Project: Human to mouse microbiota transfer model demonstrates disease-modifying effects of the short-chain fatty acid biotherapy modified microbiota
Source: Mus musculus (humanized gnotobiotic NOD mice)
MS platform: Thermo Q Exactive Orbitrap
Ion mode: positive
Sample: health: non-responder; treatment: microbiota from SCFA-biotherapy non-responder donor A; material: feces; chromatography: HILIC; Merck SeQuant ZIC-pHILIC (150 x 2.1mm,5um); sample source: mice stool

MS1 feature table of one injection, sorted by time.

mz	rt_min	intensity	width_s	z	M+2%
214.0824	11.78	1.1e6	30	-	-
360.1429	11.78	1.0e6	16	-	-
227.1142	11.80	1.8e6	18	-	-
342.0804	11.81	9.9e5	20	-	-
346.1116	11.83	5.3e6	22	-	-
247.1293	11.83	5.1e6	25	-	-
289.1123	11.83	3.1e6	32	-	-
206.0452	11.83	2.8e6	27	-	-
184.0719	11.83	2.1e6	20	-	-
202.1193	11.83	2.1e6	17	-	-
351.1767	11.83	1.8e6	16	-	-
266.1131	11.83	1.1e6	14	-	-
306.1192	11.84	4.4e6	28	-	-
319.1505	11.84	3.2e6	28	-	-
310.0909	11.84	1.7e6	97	-	-
373.1599	11.84	1.1e6	18	-	-
112.0507	11.86	3.7e6	15	-	-
272.1492	11.86	1.8e6	34	-	-
198.1245	11.87	1.8e6	15	-	-
314.1442	11.87	1.5e6	32	-	-
279.1084	11.89	2.2e6	19	-	-
331.1295	11.89	1.6e6	26	-	-
205.0825	11.90	4.3e6	23	-	-
331.1618	11.90	3.8e6	33	-	-
267.0978	11.90	2.1e6	19	-	-
310.1766	11.90	1.5e6	29	-	-
180.0662	11.90	1.0e6	16	-	-
319.1000	11.92	5.1e6	35	-	-
228.0985	11.92	3.9e6	19	-	-
266.0758	11.92	2.8e6	17	-	-
355.1486	11.92	2.7e6	39	-	-
301.1390	11.92	1.7e6	20	-	-
188.0383	11.92	1.4e6	14	-	-
302.1226	11.92	1.3e6	47	-	-
403.1825	11.92	1.2e6	22	-	-
332.1931	11.92	1.1e6	34	-	-
260.0772	11.92	1.0e6	23	-	-
273.1074	11.93	4.1e6	40	-	-
386.1566	11.93	2.7e6	20	-	-
323.1238	11.93	1.2e6	57	-	-
145.0474	11.95	2.7e6	11	-	-
502.2925	11.95	1.4e6	29	-	-
257.1132	11.96	2.3e6	42	-	-
183.0658	11.96	2.0e6	15	-	-
165.0551	11.96	1.9e6	15	-	-
253.0822	11.96	1.3e6	19	-	-
197.0795	11.96	9.9e5	20	-	-
238.0715	11.98	5.1e6	55	-	-
263.1115	11.98	2.9e6	16	-	-
293.1499	11.98	1.4e6	27	-	-
209.1396	11.98	1.2e6	18	-	-
313.1525	11.98	1.2e6	15	-	-
227.0645	11.98	1.1e6	30	-	-
292.1034	11.99	4.9e6	70	-	-
243.1072	11.99	3.2e6	15	-	-
427.1832	11.99	2.9e6	22	-	-
144.0771	11.99	2.4e6	14	-	-
237.1239	11.99	1.1e6	24	-	-
246.0974	12.01	4.7e6	65	1	-
289.2068	12.01	1.4e6	32	-	-
249.0114	12.01	1.2e6	10	-	-
349.1776	12.01	1.1e6	31	-	-
217.1552	12.02	1.5e6	15	-	-
184.1086	12.04	4.2e6	33	-	-
347.1252	12.04	3.3e6	29	-	-
168.1024	12.04	1.9e6	16	-	-
304.1376	12.07	4.8e6	24	-	-
260.1974	12.07	4.0e6	31	-	-
218.1392	12.07	3.0e6	25	-	-
185.0645	12.08	4.9e6	38	-	-
325.1396	12.08	2.3e6	57	-	-
154.0503	12.08	1.5e6	25	-	-
320.1343	12.08	1.4e6	45	-	-
285.0546	12.08	1.0e6	17	-	-
187.0720	12.10	4.6e6	15	-	-
279.1309	12.10	3.0e6	18	-	-
264.1447	12.10	1.5e6	36	-	-
289.1760	12.10	1.2e6	22	-	-
209.0927	12.10	1.2e6	12	-	-
209.0540	12.10	1.1e6	14	-	-
200.1289	12.10	9.9e5	14	-	-
264.0971	12.10	9.9e5	7	-	-
363.1396	12.11	2.6e6	14	-	-
240.1435	12.11	2.4e6	15	-	-
246.0601	12.11	1.3e6	16	-	-
287.1605	12.13	2.5e6	15	-	-
271.1411	12.13	2.0e6	18	-	-
380.1821	12.13	1.3e6	15	-	-
497.7579	12.13	1.3e6	25	2	-
385.1225	12.13	1.2e6	45	-	-
235.1086	12.14	2.2e6	15	-	-
313.1760	12.14	1.8e6	16	-	-
204.0981	12.14	1.1e6	30	-	-
196.0611	12.16	4.4e6	29	-	-
281.1504	12.16	2.8e6	23	-	-
325.1008	12.16	2.2e6	15	-	-
352.1516	12.16	1.5e6	17	-	-
396.1863	12.16	1.1e6	42	-	-
309.1428	12.16	1.1e6	35	-	-
407.1051	12.17	1.7e6	51	-	-
195.0246	12.17	1.4e6	21	-	-
421.1829	12.17	1.3e6	17	-	-
346.2091	12.17	1.2e6	16	-	-
404.1653	12.17	1.1e6	44	-	-
228.0331	12.17	1.1e6	28	-	-
173.0426	12.19	4.2e6	24	-	-
328.1022	12.19	1.1e6	59	-	-
211.1447	12.19	1.1e6	14	-	-
273.1180	12.20	2.3e6	21	-	-
167.0918	12.20	1.2e6	16	-	-
203.1032	12.22	4.3e6	18	-	-
304.1524	12.22	2.2e6	54	-	-
332.1707	12.22	1.8e6	25	-	-
225.0743	12.22	1.5e6	31	-	-
385.1611	12.22	1.2e6	45	-	-
280.1046	12.23	5.0e6	32	-	-
318.0812	12.23	4.5e6	21	-	-
289.1530	12.23	3.9e6	17	-	-
368.1907	12.23	1.7e6	19	-	-
397.1354	12.23	1.5e6	23	-	-
383.1543	12.23	1.2e6	13	-	-
341.1475	12.23	1.1e6	7	-	-
388.2557	12.25	2.7e6	20	1	-
286.1414	12.25	2.2e6	25	-	-
210.1130	12.25	1.9e6	17	-	-
500.2201	12.25	1.1e6	10	-	-
396.1512	12.25	1.0e6	34	-	-
411.0573	12.26	4.3e6	48	-	-
203.1396	12.26	2.9e6	14	-	-
296.1137	12.26	2.5e6	30	-	-
276.1085	12.26	2.3e6	39	-	-
255.0969	12.26	1.9e6	15	-	-
355.1622	12.26	1.2e6	5	-	-
357.1420	12.26	1.2e6	12	-	-
193.0902	12.28	1.9e6	21	-	-
349.1113	12.28	1.5e6	22	-	-
310.1298	12.28	1.4e6	15	-	-
371.1947	12.30	2.6e6	17	-	-
433.0392	12.30	1.6e6	53	-	-
411.1382	12.30	1.3e6	23	-	-
194.6320	12.30	1.3e6	25	-	-
132.1021	12.30	1.1e6	17	-	-
254.1502	12.31	4.1e6	16	-	-
317.0848	12.31	2.1e6	32	-	-
214.1191	12.31	1.7e6	10	-	-
321.1154	12.31	1.2e6	36	-	-
247.0797	12.33	2.3e6	40	-	-
474.1592	12.33	1.1e6	70	-	-
204.0566	12.33	1.0e6	21	-	-
340.1617	12.34	2.2e6	18	-	-
383.0430	12.34	1.3e6	29	-	-
493.1734	12.34	1.1e6	27	-	-
216.0872	12.36	4.2e6	41	-	-
374.2390	12.36	1.6e6	19	-	-
391.1728	12.36	1.2e6	19	-	-
241.1295	12.37	4.5e6	18	-	-
357.1791	12.37	4.3e6	24	-	-
339.1540	12.37	3.4e6	21	-	-
282.1204	12.37	2.5e6	19	-	-
409.1800	12.37	2.4e6	30	-	-
339.1173	12.37	1.8e6	21	-	-
275.1607	12.37	1.3e6	20	-	-
194.1029	12.37	1.3e6	25	-	-
394.1975	12.37	1.0e6	21	-	-
299.1217	12.39	4.6e6	26	1	-
288.1910	12.39	4.4e6	15	-	-
291.1553	12.39	3.1e6	29	-	-
309.1293	12.39	1.3e6	17	-	-
225.1239	12.39	1.1e6	25	-	-
279.1184	12.39	1.1e6	9	-	-
344.0954	12.39	1.1e6	34	-	-
246.1229	12.39	1.0e6	12	-	-
345.1647	12.40	3.4e6	17	-	-
371.1437	12.40	3.0e6	29	-	-
148.0971	12.40	2.8e6	25	-	-
224.1286	12.40	1.9e6	24	-	-
240.1079	12.40	1.9e6	15	-	-
291.1194	12.40	1.5e6	28	-	-
360.1288	12.40	1.3e6	28	-	-
222.0768	12.40	1.2e6	37	-	-
225.1347	12.40	1.1e6	17	-	-
229.0812	12.40	1.0e6	24	-	-
336.0670	12.42	4.6e6	43	1	-
234.1343	12.42	4.0e6	20	-	-
247.1405	12.42	2.0e6	15	-	-
231.0853	12.42	1.3e6	7	-	-
273.0586	12.42	1.0e6	26	-	-
219.1175	12.43	3.8e6	14	-	-
328.1397	12.43	3.6e6	17	-	-
413.1555	12.43	2.6e6	24	1	-
284.1251	12.43	1.4e6	15	-	-
382.1972	12.43	1.2e6	23	-	-
316.1526	12.43	1.1e6	12	-	-
373.1723	12.43	1.0e6	11	-	-
263.1244	12.43	1.0e6	19	-	-
322.1499	12.43	1.0e6	25	-	-
211.1064	12.45	2.1e6	15	-	-
231.1708	12.45	1.5e6	11	-	-
605.1810	12.45	1.1e6	17	-	-
187.1083	12.45	1.1e6	25	-	-
304.1034	12.46	2.7e6	62	-	-
248.1496	12.46	1.4e6	25	-	-
338.1440	12.46	1.2e6	47	-	-
214.0716	12.48	3.5e6	55	-	-
262.0926	12.48	2.0e6	35	-	-
415.1713	12.49	1.1e6	30	-	-
208.1185	12.51	4.2e6	31	-	-
372.1433	12.51	1.9e6	15	-	-
401.1922	12.51	1.2e6	15	-	-
238.1077	12.51	1.1e6	19	-	-
436.1912	12.51	1.0e6	13	-	-
408.1709	12.51	1.0e6	15	-	-
430.1951	12.51	9.9e5	9	-	-
234.9183	12.52	2.5e6	68	-	-
345.1296	12.52	2.4e6	28	-	-
367.1501	12.52	2.3e6	22	-	-
152.0570	12.52	2.2e6	15	-	-
201.0875	12.52	1.9e6	64	-	-
152.0766	12.52	1.9e6	11	-	-
513.2670	12.52	1.5e6	24	-	-
167.0918	12.52	1.3e6	14	-	-
199.0709	12.52	1.2e6	21	-	-
274.9108	12.52	1.0e6	57	-	-
253.1553	12.54	2.6e6	14	-	-
359.1628	12.54	1.4e6	10	-	-
273.0019	12.55	2.8e6	15	-	-
323.1605	12.55	2.5e6	14	-	-
387.1741	12.55	1.5e6	19	-	-
329.1831	12.55	1.4e6	15	-	-
439.1874	12.55	1.3e6	28	-	-
168.0661	12.55	1.1e6	20	-	-
407.1657	12.57	5.1e6	12	-	-
370.1114	12.57	1.7e6	25	-	-
353.1708	12.57	1.3e6	52	-	-
476.3294	12.57	1.3e6	59	-	-
349.0972	12.58	2.8e6	15	-	-
116.0850	12.58	2.7e6	5	-	-
366.1304	12.58	1.6e6	13	-	-
116.1026	12.58	1.4e6	11	-	-
280.1183	12.58	1.2e6	24	-	-
236.1133	12.60	3.7e6	25	-	-
268.0927	12.60	2.9e6	42	-	-
257.1375	12.60	2.6e6	28	-	-
197.1009	12.60	2.1e6	14	-	-
245.1499	12.60	1.2e6	40	-	-
427.2450	12.60	1.1e6	14	-	-
429.1445	12.61	2.5e6	20	-	-
701.4939	12.61	2.4e6	103	-	-
380.1819	12.61	2.3e6	20	-	-
246.0375	12.61	2.3e6	13	-	-
224.0556	12.61	2.2e6	14	-	-
379.1714	12.61	2.1e6	18	-	-
450.1241	12.63	3.4e6	22	-	-
231.1344	12.63	2.8e6	12	-	-
565.1562	12.63	2.4e6	20	-	-
386.1662	12.64	5.3e6	27	-	-
295.1250	12.64	3.1e6	22	-	-
176.1284	12.64	2.3e6	15	-	-
377.1557	12.64	1.4e6	14	-	-
195.1134	12.64	1.1e6	10	-	-
185.0876	12.64	1.1e6	7	-	-
162.0553	12.66	2.9e6	16	-	-
299.1357	12.66	1.7e6	27	-	-
322.1884	12.66	1.5e6	19	-	-
538.2061	12.66	1.2e6	17	-	-
340.1869	12.66	1.2e6	20	-	-
383.1801	12.66	1.1e6	19	-	-
138.0527	12.67	4.1e6	15	-	-
116.0776	12.67	3.7e6	18	-	-
362.1757	12.67	3.4e6	27	-	-
116.0375	12.67	2.0e6	8	-	-
327.1919	12.67	1.9e6	11	-	-
200.1764	12.67	1.4e6	21	-	-
331.1491	12.67	1.2e6	19	-	-
272.0760	12.67	1.2e6	8	-	-
310.1503	12.69	5.2e6	24	-	-
375.1398	12.69	4.5e6	24	-	-
383.1526	12.69	2.0e6	18	-	-
229.1551	12.69	1.8e6	15	-	-
299.1598	12.69	1.7e6	19	-	-
367.1867	12.69	1.1e6	25	-	-
116.0826	12.70	5.0e6	14	-	-
116.0555	12.70	4.0e6	16	-	-
168.9465	12.70	4.0e6	70	-	-
289.1394	12.70	4.0e6	25	-	-
421.1631	12.70	2.0e6	15	-	-
116.1051	12.70	1.7e6	11	-	-
284.0991	12.70	1.5e6	21	-	-
219.1344	12.70	1.4e6	20	-	-
338.0830	12.70	1.3e6	29	-	-
351.2508	12.70	1.2e6	57	-	-
702.4967	12.70	1.1e6	75	-	-
414.1389	12.70	1.0e6	23	-	-
472.2812	12.72	5.0e6	35	1	-
116.0793	12.72	4.6e6	15	-	-
116.0640	12.72	4.0e6	15	-	-
116.0860	12.72	3.9e6	7	-	-
391.1218	12.72	3.6e6	29	-	-
116.0584	12.72	3.4e6	8	-	-
173.0926	12.72	3.1e6	20	-	-
247.1656	12.72	2.1e6	18	-	-
200.0276	12.72	1.7e6	14	-	-
305.0853	12.72	1.3e6	62	-	-
190.1195	12.72	1.1e6	9	-	-
390.1871	12.73	1.2e6	7	-	-
242.1390	12.73	1.0e6	15	-	-
288.2036	12.75	4.6e6	23	-	-
365.1731	12.75	2.9e6	18	1	-
244.1297	12.75	1.5e6	26	-	-
308.1611	12.75	1.5e6	38	-	-
116.0390	12.75	1.5e6	5	-	-
363.1768	12.75	1.1e6	35	-	-
442.1909	12.75	1.0e6	8	-	-
210.1129	12.76	3.7e6	24	-	-
245.1135	12.76	3.3e6	44	-	-
259.0921	12.76	3.1e6	24	-	-
427.1830	12.76	1.9e6	22	-	-
298.1148	12.76	1.4e6	12	-	-
278.1543	12.76	1.2e6	16	-	-
270.1334	12.78	1.9e6	19	-	-
143.0818	12.78	1.7e6	23	-	-
186.1130	12.79	4.2e6	17	-	-
215.0532	12.79	1.6e6	24	-	-
361.1106	12.79	1.3e6	27	-	-
371.1811	12.81	1.1e6	20	-	-
296.9186	12.81	9.9e5	22	-	-
267.0979	12.83	4.7e6	15	-	-
198.0879	12.83	4.3e6	19	-	-
398.1567	12.83	3.5e6	17	-	-
317.2189	12.83	2.2e6	19	-	-
189.0876	12.83	2.1e6	27	-	-
242.1140	12.84	4.1e6	20	-	-
246.0976	12.84	3.4e6	33	-	-
303.1550	12.84	1.3e6	9	-	-
238.1290	12.84	1.1e6	9	-	-
218.0406	12.84	1.1e6	21	-	-
160.1583	12.86	4.3e6	6	-	-
410.1662	12.86	2.6e6	31	-	-
349.1609	12.86	1.6e6	37	-	-
371.1065	12.86	1.0e6	19	-	-
347.1810	12.86	1.0e6	22	-	-
174.0876	12.87	2.8e6	14	-	-
344.1932	12.87	1.7e6	21	-	-
322.6722	12.87	1.3e6	15	-	-
315.1694	12.87	1.0e6	13	-	-
475.3261	12.89	4.2e6	147	-	-
234.0778	12.89	4.2e6	147	-	-
375.1759	12.89	2.4e6	21	-	-
356.1556	12.89	2.3e6	59	-	-
331.1146	12.89	2.0e6	26	-	-
260.1973	12.89	1.9e6	15	-	-
397.1221	12.89	1.9e6	27	-	-
432.1485	12.89	1.8e6	24	-	-
239.1396	12.89	1.1e6	15	-	-
272.1612	12.89	1.1e6	43	-	-
226.0823	12.90	1.8e6	17	-	-
417.1875	12.90	1.7e6	12	-	-
256.1182	12.92	4.9e6	14	-	-
160.0790	12.92	3.1e6	7	-	-
352.1605	12.92	2.5e6	24	-	-
391.1867	12.92	1.6e6	16	-	-
248.1246	12.92	1.3e6	44	-	-
291.1393	12.92	1.3e6	34	-	-
263.1240	12.92	1.0e6	34	-	-
470.1876	12.93	4.6e6	51	-	-
357.1628	12.93	9.9e5	23	-	-
269.1134	12.95	5.0e6	21	-	-
221.1219	12.95	1.5e6	34	-	-
426.2100	12.95	1.4e6	13	-	-
261.1085	12.95	1.2e6	34	-	-
332.1931	12.95	1.1e6	12	-	-
196.0596	12.95	9.8e5	29	-	-
161.1309	12.96	5.1e6	13	-	-
350.0965	12.96	2.1e6	17	-	-
129.1024	12.96	2.1e6	17	-	-
476.2353	12.96	1.3e6	20	-	-
274.1289	12.96	1.2e6	5	-	-
349.0963	12.96	1.2e6	13	-	-
128.9488	12.96	1.0e6	53	-	-
203.1031	12.98	2.6e6	21	-	-
329.1708	12.98	2.0e6	13	-	-
309.1404	12.98	1.6e6	26	-	-
296.1134	12.98	1.5e6	29	-	-
350.1452	12.98	1.5e6	20	-	-
396.1864	12.98	1.2e6	35	-	-
201.0763	12.98	1.2e6	18	-	-
160.1156	12.99	4.7e6	12	-	-
241.0914	12.99	3.5e6	24	-	-
160.0824	12.99	2.9e6	9	-	-
123.0444	12.99	1.4e6	18	-	-
163.1161	12.99	1.2e6	7	-	-
176.1001	12.99	1.1e6	6	-	-
177.0882	12.99	9.8e5	33	-	-
192.1090	13.01	3.5e6	16	-	-
188.1034	13.01	3.0e6	20	-	-
227.0644	13.01	2.8e6	19	-	-
161.0923	13.01	2.6e6	17	-	-
341.1344	13.01	2.0e6	25	-	-
237.0974	13.01	1.9e6	18	-	-
358.1271	13.01	1.8e6	15	-	-
